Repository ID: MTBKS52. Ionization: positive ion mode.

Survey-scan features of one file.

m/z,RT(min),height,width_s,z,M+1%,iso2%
140.992,0.49,4.1e0,6,-,-,-
262.864,0.52,5.1e0,3,-,-,-
102.023,0.52,4.1e0,4,-,-,-
117.937,0.53,1.3e1,11,-,-,-
142.967,0.54,1.7e1,14,-,-,-
297.097,0.54,6.1e0,3,-,-,-
151.956,0.55,6.1e0,3,-,-,-
135.944,0.56,7.0e0,4,-,-,-
155.003,0.57,1.9e1,7,-,-,-
241.882,0.57,6.1e0,5,-,-,-
160.995,0.57,6.7e0,4,-,-,-
186.954,0.58,1.5e1,4,-,-,-
158.009,0.59,5.1e0,5,-,-,-
157.999,0.60,8.1e0,4,-,-,-
158.966,0.61,4.3e1,9,-,-,-
100.935,0.63,5.1e0,3,-,-,-
142.962,0.65,1.7e1,3,-,-,-
102.093,0.65,1.4e1,5,-,-,-
146.168,0.67,2.2e1,5,-,-,-
102.031,0.69,7.1e0,2,-,-,-
256.948,0.70,4.3e1,2,-,-,-
450.907,0.70,3.7e1,3,-,-,-
496.915,0.70,3.4e1,3,-,-,-
115.990,0.70,2.0e1,3,-,-,-
147.054,0.71,4.4e1,4,-,-,-
611.897,0.71,3.5e1,2,-,-,-
110.268,0.71,2.5e1,3,-,-,-
271.949,0.71,2.1e1,3,-,-,-
484.861,0.71,2.0e1,4,-,-,-
330.860,0.71,1.9e1,4,-,-,-
157.035,0.71,1.7e1,2,-,-,-
296.951,0.72,4.5e1,3,-,-,-
123.045,0.72,4.3e1,3,-,-,-
300.905,0.72,3.9e1,4,-,-,-
133.004,0.72,3.3e1,3,-,-,-
498.913,0.72,3.1e1,3,-,-,-
497.917,0.72,2.5e1,4,-,-,-
171.070,0.72,2.1e1,4,-,-,-
116.988,0.72,1.9e1,3,-,-,-
153.035,0.72,1.8e1,4,-,-,-
127.027,0.73,4.5e1,3,-,-,-
149.960,0.73,3.7e1,4,-,-,-
100.028,0.73,3.5e1,4,-,-,-
105.007,0.73,2.9e1,4,-,-,-
226.910,0.73,1.4e1,3,-,-,-
106.003,0.73,6.1e0,4,-,-,-
151.956,0.74,2.0e1,4,-,-,-
956.547,0.78,4.1e1,3,-,-,-
1117.475,0.79,4.6e1,3,-,-,-
1354.399,0.79,2.9e1,3,-,-,-
1131.451,0.79,3.6e1,3,-,-,-
252.978,0.87,3.0e1,3,-,-,-
129.057,0.93,3.8e1,4,-,-,-
847.284,0.94,3.6e1,2,-,-,-
1570.485,0.94,2.4e1,3,-,-,-
143.042,0.94,1.7e1,4,-,-,-
229.072,0.94,1.7e1,3,-,-,-
204.093,0.95,2.8e1,4,-,-,-
1551.498,0.95,2.4e1,4,-,-,-
690.195,0.96,4.5e1,2,-,-,-
136.067,0.96,4.1e1,3,-,-,-
1080.268,0.96,3.8e1,4,-,-,-
112.052,0.96,2.5e1,4,-,-,-
1750.544,0.96,4.7e1,2,-,-,-
217.132,0.96,4.3e1,2,-,-,-
542.142,0.96,4.3e1,5,-,-,-
516.189,0.96,3.2e1,2,-,-,-
477.179,0.96,2.1e1,4,-,-,-
448.174,0.97,4.5e1,5,-,-,-
265.021,0.97,3.7e1,4,-,-,-
354.108,0.97,2.9e1,5,-,-,-
525.668,0.97,2.6e1,6,-,-,-
807.180,0.97,9.1e0,3,-,-,-
805.193,0.98,3.0e1,4,-,-,-
1201.254,0.98,2.7e1,3,-,-,-
306.006,0.98,2.3e1,6,-,-,-
499.119,0.99,2.7e1,4,-,-,-
838.133,0.99,2.5e1,4,-,-,-
102.096,0.99,1.4e1,3,-,-,-
366.113,1.01,4.7e1,3,-,-,-
531.069,1.02,3.6e1,9,-,-,-
494.017,1.02,2.3e1,5,-,-,-
486.038,1.02,2.2e1,7,-,-,-
843.159,1.02,1.1e1,5,-,-,-
369.025,1.02,7.1e0,4,-,-,-
205.947,1.05,1.3e1,3,-,-,-
603.089,1.05,1.2e1,5,-,-,-
264.028,1.06,1.6e1,7,-,-,-
185.012,1.07,2.0e1,6,-,-,-
129.021,1.07,1.5e1,2,-,-,-
113.965,1.07,1.3e1,4,-,-,-
545.140,1.07,5.1e0,5,-,-,-
219.101,1.08,1.3e1,3,-,-,-
143.035,1.09,1.9e1,9,-,-,-
110.016,1.09,5.1e0,4,-,-,-
107.074,1.09,4.6e0,5,-,-,-
277.037,1.10,4.4e1,9,-,-,-
322.972,1.10,2.3e1,5,-,-,-
393.989,1.10,1.6e1,8,-,-,-
128.037,1.10,8.1e0,7,-,-,-
277.031,1.11,4.5e1,6,-,-,-
544.125,1.11,8.1e0,5,-,-,-
136.066,1.11,6.1e0,5,-,-,-
106.052,1.12,6.1e0,6,-,-,-
104.073,1.12,5.1e0,3,-,-,-
189.049,1.13,1.7e1,5,-,-,-
139.036,1.14,1.7e1,3,-,-,-
368.013,1.14,4.1e0,3,-,-,-
134.053,1.16,1.4e1,3,-,-,-
276.129,1.17,3.2e1,6,-,-,-
102.094,1.17,1.2e1,8,-,-,-
357.954,1.17,7.1e0,4,-,-,-
129.019,1.18,1.4e1,8,-,-,-
128.959,1.18,1.3e1,4,-,-,-
244.998,1.18,1.0e1,4,-,-,-
384.085,1.18,7.9e0,6,-,-,-
110.012,1.18,6.1e0,8,-,-,-
487.032,1.19,9.1e0,4,-,-,-
150.089,1.19,6.3e0,4,-,-,-
130.973,1.21,1.2e1,6,-,-,-
202.951,1.21,8.1e0,6,-,-,-
159.976,1.21,4.1e0,5,-,-,-
143.965,1.22,1.0e1,5,-,-,-
102.054,1.22,7.1e0,4,-,-,-
231.966,1.23,5.1e0,4,-,-,-
148.063,1.23,4.2e1,5,-,-,-
145.965,1.25,1.5e1,3,-,-,-
229.967,1.25,8.1e0,3,-,-,-
152.062,1.26,2.8e1,4,-,-,-
495.011,1.26,1.7e1,5,-,-,-
247.042,1.26,1.5e1,4,-,-,-
128.953,1.26,1.3e1,5,-,-,-
143.040,1.26,9.3e0,3,-,-,-
143.958,1.26,8.6e0,5,-,-,-
116.078,1.26,8.1e0,5,-,-,-
158.967,1.27,1.7e1,12,-,-,-
460.211,1.28,3.6e1,4,-,-,-
138.057,1.28,1.4e1,3,-,-,-
543.074,1.28,1.2e1,4,-,-,-
357.949,1.28,5.3e0,8,-,-,-
127.043,1.29,2.7e1,4,-,-,-
345.953,1.29,4.1e0,5,-,-,-
308.095,1.30,4.6e1,3,-,-,-
130.091,1.30,3.9e1,2,-,-,-
136.066,1.30,3.2e1,3,-,-,-
189.041,1.31,3.0e1,3,-,-,-
102.092,1.31,1.2e1,7,-,-,-
124.040,1.33,2.2e1,3,-,-,-
247.049,1.33,1.5e1,5,-,-,-
130.970,1.33,1.2e1,3,-,-,-
223.078,1.33,5.1e0,4,-,-,-
139.045,1.34,6.1e0,4,-,-,-
158.964,1.35,1.7e1,8,-,-,-
134.049,1.35,1.1e1,4,-,-,-
113.025,1.36,1.4e1,7,-,-,-
487.029,1.36,7.1e0,5,-,-,-
203.044,1.36,5.8e0,4,-,-,-
139.976,1.38,6.2e0,7,-,-,-
152.055,1.39,1.2e1,3,-,-,-
102.056,1.39,7.1e0,3,-,-,-
113.966,1.40,2.8e1,15,-,-,-
161.046,1.40,8.1e0,3,-,-,-
148.063,1.40,2.2e1,14,-,-,-
138.059,1.40,6.1e0,5,-,-,-
191.020,1.41,2.1e1,4,-,-,-
245.971,1.41,6.1e0,3,-,-,-
571.046,1.41,4.1e0,4,-,-,-
113.972,1.42,2.4e1,5,-,-,-
435.968,1.42,1.4e1,3,-,-,-
130.971,1.42,1.1e1,5,-,-,-
123.059,1.43,7.1e0,4,-,-,-
104.055,1.44,2.5e1,5,-,-,-
151.075,1.45,8.1e0,5,-,-,-
348.084,1.45,3.4e1,4,-,-,-
104.109,1.45,1.8e1,7,-,-,-
317.948,1.45,7.1e0,3,-,-,-
155.007,1.47,1.4e1,8,-,-,-
118.087,1.47,7.1e0,5,-,-,-
450.985,1.48,4.7e1,3,-,-,-
227.022,1.48,4.6e1,3,-,-,-
170.022,1.48,2.9e1,2,-,-,-
459.967,1.48,1.0e1,3,-,-,-
315.986,1.48,5.1e0,5,-,-,-
452.995,1.49,1.9e1,4,-,-,-
364.054,1.49,9.1e0,4,-,-,-
601.084,1.49,7.1e0,6,-,-,-
673.177,1.50,4.2e1,3,-,-,-
215.025,1.50,2.6e1,4,-,-,-
175.029,1.50,2.0e1,4,-,-,-
187.110,1.50,2.0e1,4,-,-,-
201.958,1.50,1.9e1,6,-,-,-
157.018,1.51,4.5e1,3,-,-,-
215.018,1.51,2.8e1,4,-,-,-
263.965,1.51,2.6e1,5,-,-,-
147.033,1.51,2.4e1,5,-,-,-
287.979,1.51,2.2e1,5,-,-,-
451.989,1.51,1.9e1,4,-,-,-
277.036,1.51,1.9e1,3,-,-,-
419.993,1.51,6.1e0,3,-,-,-
348.074,1.52,3.3e1,4,-,-,-
498.045,1.53,4.1e0,3,-,-,-
182.977,1.55,6.1e0,4,-,-,-
128.954,1.56,1.8e1,4,-,-,-
139.970,1.56,9.1e0,5,-,-,-
426.024,1.56,4.1e0,5,-,-,-
111.030,1.56,6.1e0,4,-,-,-
338.096,1.58,4.1e0,3,-,-,-
107.072,1.59,6.1e0,3,-,-,-
127.044,1.60,9.1e0,5,-,-,-
115.966,1.60,5.1e0,4,-,-,-
115.049,1.60,5.1e0,4,-,-,-
129.020,1.62,1.2e1,6,-,-,-
158.004,1.62,6.5e0,5,-,-,-
102.094,1.63,1.5e1,7,-,-,-
211.971,1.64,2.7e1,5,-,-,-
229.162,1.64,1.0e1,5,-,-,-
130.970,1.65,1.6e1,4,-,-,-
185.983,1.65,1.2e1,5,-,-,-
361.989,1.67,5.1e0,3,-,-,-
322.587,1.68,2.0e1,4,-,-,-
143.032,1.68,9.4e0,7,-,-,-
111.031,1.68,6.4e0,6,-,-,-
278.570,1.68,5.1e0,4,-,-,-
124.052,1.70,2.6e1,8,-,-,-
135.947,1.72,7.1e0,3,-,-,-
644.190,1.73,1.1e1,5,-,-,-
298.068,1.73,5.1e0,5,-,-,-
112.966,1.73,5.1e0,5,-,-,-
276.002,1.74,8.3e0,5,-,-,-
201.013,1.74,6.1e0,5,-,-,-
147.062,1.75,1.2e1,2,-,-,-
645.173,1.75,8.1e0,5,-,-,-
128.952,1.77,1.6e1,10,-,-,-
190.076,1.77,1.3e1,6,-,-,-
229.150,1.77,9.0e0,3,-,-,-
263.015,1.77,7.1e0,3,-,-,-
186.961,1.78,1.2e1,3,-,-,-
104.106,1.79,7.1e0,3,-,-,-
118.951,1.79,6.1e0,5,-,-,-
348.080,1.80,2.2e1,5,-,-,-
645.153,1.82,1.7e1,3,-,-,-
278.574,1.82,1.3e1,3,-,-,-
102.090,1.82,1.2e1,3,-,-,-
135.949,1.82,5.1e0,3,-,-,-
352.073,1.82,4.1e0,4,-,-,-
128.960,1.83,2.1e1,4,-,-,-
313.570,1.83,1.5e1,3,-,-,-
102.131,1.83,5.6e0,3,-,-,-
129.020,1.83,5.1e0,4,-,-,-
115.041,1.84,1.1e1,5,-,-,-
171.152,1.84,4.1e0,3,-,-,-
107.073,1.85,4.1e0,4,-,-,-
102.094,1.87,1.9e1,14,-,-,-
539.123,1.88,2.0e1,4,-,-,-
145.012,1.88,1.3e1,5,-,-,-
166.062,1.89,3.8e1,3,-,-,-
667.087,1.89,2.4e1,3,-,-,-
361.009,1.89,1.8e1,6,-,-,-
275.567,1.89,2.6e1,5,-,-,-
275.012,1.89,1.7e1,3,-,-,-
328.158,1.89,1.1e1,5,-,-,-
535.171,1.89,9.1e0,4,-,-,-
346.064,1.90,4.1e1,5,-,-,-
219.055,1.91,2.0e1,6,-,-,-
159.031,1.91,2.0e1,4,-,-,-
169.018,1.92,3.1e1,6,-,-,-
166.086,1.93,7.8e0,4,-,-,-
104.116,1.93,5.1e0,4,-,-,-
142.051,1.94,2.7e1,4,-,-,-
131.030,1.94,5.1e0,5,-,-,-
128.953,1.95,2.3e1,6,-,-,-
133.109,1.96,3.1e1,4,-,-,-
322.095,1.97,1.3e1,6,-,-,-
462.252,1.97,1.1e1,3,-,-,-
184.982,1.97,7.4e0,3,-,-,-
115.969,1.97,5.1e0,6,-,-,-
411.020,1.98,1.0e1,4,-,-,-
241.159,1.99,3.2e1,4,-,-,-
121.069,1.99,1.9e1,2,-,-,-
155.007,2.00,1.9e1,10,-,-,-
158.965,2.00,3.9e1,12,-,-,-
158.007,2.01,1.1e1,3,-,-,-
114.971,2.02,9.9e0,5,-,-,-
258.152,2.03,1.9e1,4,-,-,-
185.018,2.04,4.5e0,5,-,-,-
112.962,2.05,1.0e1,4,-,-,-
139.028,2.05,7.1e0,7,-,-,-
127.037,2.05,5.6e0,5,-,-,-
284.108,2.05,4.0e1,3,-,-,-
474.230,2.05,1.1e1,4,-,-,-
145.962,2.06,6.8e0,8,-,-,-
149.957,2.07,5.1e0,4,-,-,-
186.962,2.08,1.2e1,5,-,-,-
169.013,2.08,6.1e0,5,-,-,-
100.514,2.08,5.1e0,2,-,-,-
115.977,2.09,5.1e0,4,-,-,-
347.120,2.11,1.7e1,5,-,-,-
111.032,2.11,1.0e1,6,-,-,-
185.985,2.12,9.5e0,8,-,-,-
460.221,2.12,5.1e0,3,-,-,-
159.969,2.13,4.1e0,7,-,-,-
260.183,2.16,5.1e0,6,-,-,-
100.513,2.16,4.2e0,4,-,-,-
230.159,2.17,1.3e1,3,-,-,-
110.015,2.18,6.1e0,5,-,-,-
130.011,2.18,6.1e0,6,-,-,-
182.965,2.19,6.1e0,6,-,-,-
245.013,2.20,6.1e0,3,-,-,-
236.946,2.21,5.0e0,7,-,-,-
244.999,2.22,8.0e0,3,-,-,-
130.971,2.23,2.8e1,14,-,-,-
115.970,2.23,1.0e1,3,-,-,-
102.095,2.24,1.7e1,10,-,-,-
121.128,2.26,8.1e0,4,-,-,-
307.072,2.27,1.5e1,7,-,-,-
143.960,2.27,8.1e0,5,-,-,-
133.062,2.27,4.1e0,3,-,-,-
351.105,2.27,1.9e1,3,-,-,-
182.983,2.27,5.1e0,6,-,-,-
142.966,2.32,9.1e0,10,-,-,-
109.030,2.32,6.1e0,5,-,-,-
166.087,2.32,5.1e0,5,-,-,-
111.024,2.33,1.3e1,12,-,-,-
142.961,2.33,1.0e1,5,-,-,-
169.975,2.33,5.1e0,7,-,-,-
283.135,2.35,2.0e1,2,-,-,-
100.509,2.36,5.1e0,4,-,-,-
102.092,2.37,1.7e1,6,-,-,-
110.020,2.37,1.1e1,4,-,-,-
115.963,2.38,6.1e0,4,-,-,-
130.971,2.38,2.9e1,5,-,-,-
131.964,2.39,4.1e0,4,-,-,-
158.003,2.41,1.4e1,5,-,-,-
117.937,2.46,5.1e0,5,-,-,-
128.955,2.47,3.1e1,28,1,10,-
102.093,2.47,1.7e1,6,-,-,-
485.156,2.47,4.1e0,4,-,-,-
351.009,2.52,1.3e1,2,-,-,-
219.972,2.53,4.3e1,3,-,-,-
186.961,2.53,1.5e1,4,-,-,-
182.978,2.54,6.1e0,7,-,-,-
111.023,2.55,1.4e1,5,-,-,-
131.052,2.55,3.6e1,3,-,-,-
215.136,2.55,4.1e0,4,-,-,-
149.064,2.56,2.0e1,2,-,-,-
130.970,2.58,3.1e1,19,-,-,-
139.981,2.58,5.3e0,4,-,-,-
112.963,2.60,9.1e0,4,-,-,-
149.026,2.60,7.1e0,3,-,-,-
114.971,2.60,1.0e1,7,-,-,-
110.022,2.61,5.1e0,6,-,-,-
159.970,2.63,9.6e0,4,-,-,-
142.958,2.63,6.1e0,5,-,-,-
111.987,2.64,1.3e1,5,-,-,-
102.093,2.66,2.1e1,13,-,-,-
123.046,2.67,2.0e1,2,-,-,-
391.223,2.68,6.9e0,3,-,-,-
102.025,2.68,6.1e0,3,-,-,-
107.071,2.68,4.1e0,11,-,-,-
433.186,2.70,7.1e0,4,-,-,-
111.972,2.70,5.9e0,3,-,-,-
201.011,2.71,1.1e1,4,-,-,-
182.986,2.71,1.0e1,4,-,-,-
166.087,2.71,7.1e0,3,-,-,-
422.163,2.71,2.4e1,3,-,-,-
331.081,2.73,4.1e0,4,-,-,-
319.144,2.74,7.1e0,3,-,-,-
279.141,2.75,2.2e1,4,-,-,-
115.968,2.75,8.1e0,6,-,-,-
112.962,2.76,1.0e1,5,-,-,-
142.970,2.76,7.6e0,5,-,-,-
140.958,2.76,4.1e0,5,-,-,-
348.069,2.76,4.1e0,7,-,-,-
130.018,2.77,7.1e0,3,-,-,-
117.960,2.77,5.1e0,4,-,-,-
243.142,2.78,7.1e0,4,-,-,-
159.969,2.78,5.1e0,6,-,-,-
171.997,2.79,4.1e0,5,-,-,-
128.958,2.80,3.0e1,21,-,-,-
309.105,2.80,6.1e0,3,-,-,-
156.008,2.82,5.1e0,4,-,-,-
139.020,2.82,5.1e0,6,-,-,-
102.092,2.83,1.9e1,5,-,-,-
139.020,2.84,5.1e0,6,-,-,-
259.044,2.86,4.4e1,3,-,-,-
159.033,2.86,2.9e1,4,-,-,-
130.972,2.86,2.4e1,8,-,-,-
185.988,2.86,1.5e1,6,-,-,-
166.092,2.86,4.1e0,4,-,-,-
254.092,2.87,1.4e1,4,-,-,-
111.987,2.87,1.2e1,6,-,-,-
184.982,2.87,9.1e0,5,-,-,-
115.967,2.88,8.4e0,4,-,-,-
143.116,2.88,8.1e0,2,-,-,-
130.015,2.88,5.1e0,3,-,-,-
235.149,2.89,1.6e1,3,-,-,-
169.987,2.89,6.1e0,2,-,-,-
235.152,2.91,7.1e0,5,-,-,-
182.981,2.92,1.4e1,5,-,-,-
114.972,2.92,1.3e1,11,-,-,-
